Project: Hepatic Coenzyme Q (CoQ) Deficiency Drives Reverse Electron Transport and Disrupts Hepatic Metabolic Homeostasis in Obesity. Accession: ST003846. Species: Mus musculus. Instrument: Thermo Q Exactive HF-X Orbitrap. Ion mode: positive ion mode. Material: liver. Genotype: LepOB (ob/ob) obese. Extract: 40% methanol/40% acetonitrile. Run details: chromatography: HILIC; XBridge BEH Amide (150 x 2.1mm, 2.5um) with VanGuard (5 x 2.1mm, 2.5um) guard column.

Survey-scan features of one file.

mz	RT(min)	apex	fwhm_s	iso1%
341.872	4.82	1.9e4	9	-
199.001	4.84	1.9e5	18	-
250.941	4.84	9.4e4	9	-
125.996	4.84	8.9e4	16	-
156.113	4.84	6.6e4	6	-
254.938	4.84	2.4e4	6	-
305.943	4.84	2.2e4	5	-
574.995	4.84	1.6e4	14	-
164.007	4.86	1.2e5	7	-
271.964	4.86	1.1e5	5	-
252.940	4.86	8.6e4	9	-
385.254	4.86	5.7e4	5	-
203.035	4.86	5.4e4	6	-
358.899	4.86	4.2e4	5	-
120.982	4.86	3.4e4	6	-
104.053	4.86	2.7e4	14	-
138.993	4.86	2.6e4	10	-
205.034	4.86	2.3e4	6	-
84.081	4.86	1.6e4	9	-
150.058	4.88	1.8e5	18	-
126.048	4.88	1.1e5	11	-
148.097	4.88	3.3e4	8	-
126.000	4.88	1.7e4	11	-
94.066	4.90	1.2e5	6	-
133.032	4.90	7.2e4	18	-
437.976	4.90	2.1e4	27	-
183.033	4.90	1.9e4	13	-
459.958	4.90	1.9e4	14	-
196.108	4.90	1.8e4	12	-
462.959	4.90	1.8e4	18	-
244.988	4.90	1.7e4	17	-
426.988	4.90	1.6e4	15	-
182.075	4.92	5.5e4	8	-
125.971	4.92	3.1e4	11	-
257.976	4.92	1.8e4	11	-
206.067	4.92	1.6e4	34	-
118.098	4.95	9.1e4	5	-
160.037	4.95	3.8e4	8	-
833.006	4.95	2.3e4	23	-
598.942	4.95	2.1e4	19	-
571.985	4.95	2.1e4	8	-
149.003	4.95	2.0e4	9	-
168.044	4.97	1.7e5	10	-
171.982	4.97	4.5e4	52	-
126.043	4.97	3.2e4	14	-
125.944	4.97	2.8e4	21	-
430.162	4.97	2.5e4	18	-
190.026	4.97	2.1e4	9	-
246.975	4.97	1.8e4	24	-
139.972	4.97	1.7e4	9	-
129.052	4.97	1.7e4	18	-
109.015	4.99	2.8e4	21	-
415.002	4.99	2.4e4	14	-
211.980	4.99	2.2e4	7	-
106.087	4.99	1.8e4	10	-
125.892	4.99	1.5e4	18	-
223.006	5.01	1.5e5	24	-
306.994	5.01	7.9e4	24	-
359.124	5.01	6.0e4	18	-
110.008	5.01	5.9e4	22	-
422.011	5.01	3.1e4	36	-
312.961	5.01	2.8e4	21	-
208.988	5.01	2.5e4	17	-
149.003	5.01	2.1e4	8	-
247.025	5.01	2.1e4	30	-
126.005	5.01	2.0e4	28	-
247.968	5.01	1.9e4	28	-
276.181	5.01	1.9e4	6	-
637.502	5.01	1.8e4	30	-
262.191	5.01	1.7e4	11	-
159.113	5.01	1.6e4	35	-
100.113	5.03	1.8e5	13	8
126.048	5.03	1.5e5	10	-
149.007	5.03	6.2e4	30	-
252.036	5.03	3.0e4	11	-
206.089	5.03	2.8e4	53	-
596.546	5.03	2.8e4	6	-
420.332	5.03	2.6e4	56	-
593.538	5.03	2.2e4	11	-
332.517	5.03	2.2e4	13	-
126.038	5.03	2.0e4	19	-
314.147	5.03	1.8e4	77	-
148.133	5.05	5.8e4	8	-
400.029	5.05	5.3e4	20	-
524.050	5.05	2.2e4	10	-
286.999	5.05	2.1e4	25	-
134.097	5.05	1.7e4	58	-
234.082	5.05	1.6e4	30	-
585.555	5.07	2.5e4	14	-
689.018	5.07	2.2e4	18	-
300.126	5.07	2.1e4	35	-
288.290	5.07	1.7e4	13	-
148.097	5.09	1.1e5	10	-
273.167	5.09	2.6e4	68	-
206.118	5.09	1.8e4	10	-
149.003	5.09	1.6e4	7	-
155.070	5.09	1.5e4	15	-
420.015	5.12	1.7e5	51	-
525.044	5.12	5.0e4	19	-
179.118	5.12	2.4e4	57	-
789.043	5.12	2.3e4	10	-
124.076	5.12	2.2e4	7	-
253.239	5.12	1.9e4	36	-
223.966	5.12	1.6e4	20	-
273.019	5.14	1.6e5	24	-
773.078	5.14	1.4e5	17	17
626.081	5.14	1.1e5	13	-
648.063	5.14	9.6e4	14	-
270.010	5.14	6.3e4	17	-
167.049	5.14	5.8e4	39	-
395.025	5.14	5.0e4	5	-
503.062	5.14	4.9e4	13	-
795.060	5.14	4.8e4	20	-
686.010	5.14	4.5e4	23	-
163.978	5.14	3.8e4	21	-
189.018	5.14	3.6e4	23	-
664.028	5.14	3.5e4	17	-
80.965	5.14	2.7e4	19	-
811.024	5.14	2.4e4	19	-
126.372	5.14	2.1e4	23	-
248.018	5.14	2.0e4	21	-
322.134	5.14	2.0e4	16	-
751.095	5.14	2.0e4	11	-
271.008	5.14	1.7e4	11	-
564.004	5.14	1.7e4	20	-
667.036	5.14	1.6e4	7	-
127.019	5.16	1.9e5	21	-
330.010	5.16	1.4e5	19	-
150.000	5.16	1.3e5	34	-
435.980	5.16	1.3e5	28	-
163.969	5.16	1.1e5	19	-
457.962	5.16	9.5e4	31	-
539.013	5.16	6.9e4	20	-
90.526	5.16	6.4e4	46	-
560.995	5.16	5.8e4	25	-
362.985	5.16	4.9e4	18	-
403.961	5.16	4.8e4	9	-
415.994	5.16	4.2e4	21	-
385.254	5.16	3.5e4	8	-
386.124	5.16	3.2e4	18	-
417.007	5.16	3.2e4	11	-
615.520	5.16	3.1e4	9	-
406.016	5.16	3.0e4	19	-
520.333	5.16	2.8e4	14	-
427.998	5.16	2.7e4	21	-
145.044	5.16	2.3e4	20	-
321.958	5.16	2.3e4	15	-
139.972	5.16	2.2e4	28	-
125.674	5.16	2.0e4	18	-
203.053	5.18	1.1e5	14	-
371.228	5.18	8.2e4	14	-
476.307	5.18	6.9e4	11	-
437.236	5.18	6.7e4	13	-
350.958	5.18	6.4e4	6	-
392.969	5.18	3.8e4	31	-
265.017	5.18	3.2e4	8	-
288.087	5.18	2.5e4	18	-
481.262	5.18	2.4e4	13	-
124.025	5.20	1.7e5	23	16
203.962	5.20	1.3e5	11	-
209.978	5.20	9.5e4	6	-
327.975	5.20	9.4e4	29	-
285.965	5.20	8.1e4	6	-
116.107	5.20	7.8e4	9	-
251.989	5.20	7.1e4	9	-
269.933	5.20	6.4e4	8	-
104.069	5.20	5.7e4	5	-
104.166	5.20	3.9e4	6	-
166.052	5.20	3.8e4	50	-
244.112	5.20	3.5e4	6	-
104.050	5.20	3.3e4	8	-
409.184	5.20	3.2e4	10	-
356.976	5.20	3.1e4	11	-
361.951	5.20	2.3e4	10	-
155.043	5.20	2.2e4	15	-
104.127	5.22	1.2e5	8	-
365.157	5.22	9.9e4	14	-
185.022	5.22	9.3e4	46	-
176.011	5.22	9.1e4	4	-
229.155	5.22	8.3e4	6	-
154.005	5.22	6.2e4	66	-
462.959	5.22	5.9e4	10	-
139.018	5.22	4.5e4	48	-
184.972	5.22	4.5e4	21	-
351.936	5.22	3.4e4	6	-
200.005	5.22	2.9e4	43	-
257.976	5.22	2.7e4	17	-
367.968	5.22	2.7e4	5	-
386.973	5.22	2.3e4	10	-
202.994	5.22	2.2e4	56	-
409.978	5.22	2.2e4	28	-
375.897	5.22	2.0e4	6	-
90.064	5.22	1.9e4	29	-
268.998	5.24	1.6e5	13	-
321.131	5.24	1.5e5	14	-
112.979	5.24	1.4e5	46	-
196.108	5.24	1.0e5	8	-
165.055	5.24	9.9e4	6	-
380.956	5.24	9.3e4	13	-
136.076	5.24	8.1e4	6	-
298.953	5.24	7.7e4	13	-
105.996	5.24	4.5e4	17	-
140.997	5.24	4.1e4	14	-
316.002	5.24	4.0e4	40	-
247.004	5.24	3.4e4	19	-
123.044	5.24	3.2e4	5	-
299.970	5.24	2.7e4	18	-
147.992	5.24	2.6e4	41	-
374.939	5.24	2.5e4	39	-
339.963	5.24	2.4e4	12	-
199.949	5.24	2.4e4	16	-
202.970	5.24	2.2e4	9	-
239.081	5.24	1.6e4	14	-
228.984	5.24	1.6e4	9	-
232.170	5.24	1.5e4	21	-
308.108	5.26	1.4e5	6	-
420.971	5.26	1.1e5	13	15
255.981	5.26	7.7e4	16	-
302.091	5.26	6.9e4	5	-
326.935	5.26	4.5e4	10	-
502.974	5.26	4.3e4	12	-
140.999	5.26	3.6e4	23	-
178.961	5.26	2.3e4	6	-
183.033	5.26	2.1e4	41	-
328.233	5.26	2.1e4	14	-
282.013	5.26	2.0e4	13	-
172.170	5.26	1.7e4	25	-
360.958	5.26	1.6e4	9	-
158.973	5.28	1.6e5	47	-
144.102	5.28	9.9e4	7	-
179.995	5.28	7.2e4	10	-
426.988	5.28	6.2e4	12	-
338.945	5.28	5.8e4	10	-
139.988	5.28	5.8e4	50	-
184.046	5.28	4.8e4	45	-
181.974	5.28	4.0e4	13	-
183.025	5.28	3.6e4	29	-
334.865	5.28	3.0e4	6	-
238.915	5.28	2.8e4	9	-
280.049	5.28	2.6e4	5	-
182.026	5.28	2.6e4	32	-
278.908	5.28	2.6e4	6	-
544.962	5.28	2.5e4	10	-
420.948	5.28	2.2e4	7	-
364.978	5.28	1.7e4	9	-
142.998	5.28	1.6e4	26	-
292.960	5.28	1.5e4	7	-
302.974	5.30	1.8e5	12	8
97.992	5.30	1.4e5	25	-
296.957	5.30	1.3e5	13	-
244.932	5.30	1.3e5	12	-
202.922	5.30	9.0e4	10	-
96.958	5.30	5.3e4	12	-
320.918	5.30	5.0e4	10	-
456.942	5.30	4.9e4	13	-
286.918	5.30	4.0e4	9	-
280.954	5.30	3.7e4	13	-
102.969	5.30	3.7e4	43	-
280.926	5.30	3.6e4	8	-
172.943	5.30	3.4e4	13	-
274.910	5.30	3.4e4	8	-
350.896	5.30	3.3e4	9	-
161.165	5.30	3.3e4	40	-
266.975	5.30	3.2e4	12	-
386.890	5.30	3.1e4	9	-
460.963	5.30	2.9e4	6	-
402.921	5.30	2.8e4	7	-
384.977	5.30	2.7e4	10	-
538.945	5.30	2.4e4	10	-
414.931	5.30	2.2e4	10	-
188.128	5.30	2.2e4	13	-
256.942	5.30	2.1e4	10	-
187.957	5.30	1.9e4	14	-
140.964	5.30	1.9e4	18	-
410.851	5.30	1.7e4	6	-
161.968	5.30	1.7e4	9	-
176.140	5.30	1.6e4	8	-
301.984	5.30	1.6e4	10	-
188.007	5.33	1.5e5	27	-
204.940	5.33	1.2e5	10	-
286.943	5.33	1.1e5	12	-
274.975	5.33	8.0e4	41	-
378.960	5.33	6.6e4	12	-
162.929	5.33	6.4e4	9	-
226.988	5.33	5.7e4	12	-
310.904	5.33	5.6e4	9	-
362.929	5.33	5.4e4	10	-
274.941	5.33	4.3e4	10	-
268.893	5.33	4.2e4	8	-
444.932	5.33	4.0e4	7	-
276.940	5.33	4.0e4	8	-
213.970	5.33	3.8e4	13	-
210.899	5.33	3.6e4	24	-
212.897	5.33	3.5e4	26	-
263.977	5.33	3.0e4	10	-
392.907	5.33	2.7e4	6	-
322.914	5.33	2.2e4	10	-
192.888	5.33	2.1e4	25	-
279.942	5.33	1.9e4	7	-
222.967	5.33	1.9e4	10	-
408.938	5.33	1.8e4	7	-
496.934	5.33	1.6e4	9	-
196.953	5.33	1.5e4	10	-
214.954	5.35	6.1e4	14	-
202.180	5.35	5.3e4	38	-
288.916	5.35	4.0e4	14	-
156.979	5.35	2.2e4	10	-
141.983	5.35	2.2e4	65	-
162.993	5.35	2.0e4	22	-
213.160	5.35	1.8e4	37	-
246.012	5.37	1.5e5	7	-
123.056	5.37	1.1e5	8	-
240.181	5.37	8.4e4	13	-
287.038	5.37	4.2e4	7	-
84.081	5.37	4.1e4	8	-
180.150	5.37	2.5e4	62	-
244.014	5.40	9.1e4	8	-
363.091	5.40	8.6e4	5	-
238.036	5.40	6.9e4	7	-
320.039	5.40	6.8e4	5	-
233.063	5.40	6.3e4	7	-
261.041	5.40	5.2e4	7	-
261.003	5.40	3.5e4	5	-
95.061	5.40	3.0e4	9	-
244.053	5.40	3.0e4	7	-
263.039	5.40	2.7e4	5	-
159.113	5.40	2.6e4	19	-
202.988	5.40	2.6e4	5	-
256.047	5.40	2.4e4	5	-
196.181	5.40	2.3e4	27	-
336.153	5.40	1.8e4	13	-
259.061	5.40	1.6e4	14	-
125.016	5.40	1.5e4	16	-
216.054	5.42	1.0e5	7	-
239.021	5.42	7.1e4	7	-
241.020	5.42	3.4e4	5	-
144.951	5.42	2.2e4	25	-
257.081	5.42	2.0e4	5	-
234.027	5.42	2.0e4	5	-
194.118	5.44	1.3e5	37	-
265.116	5.44	7.5e4	20	-
250.941	5.44	6.8e4	24	-
269.966	5.44	5.9e4	17	-
516.160	5.44	3.0e4	6	-
258.584	5.44	2.6e4	5	-
234.065	5.44	2.3e4	7	-
119.086	5.44	2.1e4	72	-
210.074	5.44	1.8e4	13	-
154.947	5.44	1.5e4	20	-
359.124	5.46	1.8e5	17	-
198.088	5.46	1.5e5	6	-
189.087	5.46	1.1e5	6	-
126.092	5.46	8.7e4	5	-
143.118	5.46	8.0e4	8	-
430.162	5.46	7.4e4	16	-
130.050	5.46	7.1e4	5	-
244.079	5.46	6.3e4	13	-
172.061	5.46	4.8e4	6	-
120.982	5.46	4.1e4	16	-
413.266	5.46	3.3e4	23	-
259.010	5.46	3.2e4	17	-
260.009	5.46	2.8e4	8	-
233.051	5.46	2.8e4	6	-
287.092	5.46	2.5e4	14	-
220.069	5.46	2.3e4	6	-
320.065	5.46	2.0e4	13	-
84.045	5.46	1.8e4	8	-
165.001	5.46	1.5e4	28	-
252.940	5.48	6.9e4	20	-
148.097	5.48	6.7e4	8	-
198.097	5.48	6.4e4	13	-
377.007	5.48	6.0e4	16	-
386.124	5.48	5.3e4	16	-
203.104	5.48	5.1e4	8	-
145.979	5.48	4.5e4	25	-
188.176	5.48	3.8e4	37	-
205.059	5.48	2.8e4	12	-
316.986	5.48	2.7e4	20	-
221.025	5.48	2.2e4	12	-
285.056	5.48	2.1e4	13	-
206.060	5.48	1.7e4	10	-
100.076	5.48	1.5e4	32	-
403.151	5.48	1.5e4	13	-
164.007	5.50	1.5e5	16	-
102.092	5.50	7.8e4	9	-
157.061	5.50	4.7e4	13	-
257.100	5.50	3.2e4	20	-
243.095	5.50	3.0e4	5	-
138.993	5.50	3.0e4	16	-
187.058	5.50	2.8e4	16	-
330.098	5.50	2.8e4	14	-
197.165	5.50	2.4e4	45	-
344.114	5.50	2.3e4	14	-
221.063	5.50	2.3e4	12	-
170.079	5.50	2.1e4	11	-
499.029	5.50	1.8e4	13	-
579.052	5.50	1.8e4	9	-
303.087	5.50	1.7e4	9	-
277.071	5.50	1.5e4	12	-
247.017	5.50	1.5e4	9	-
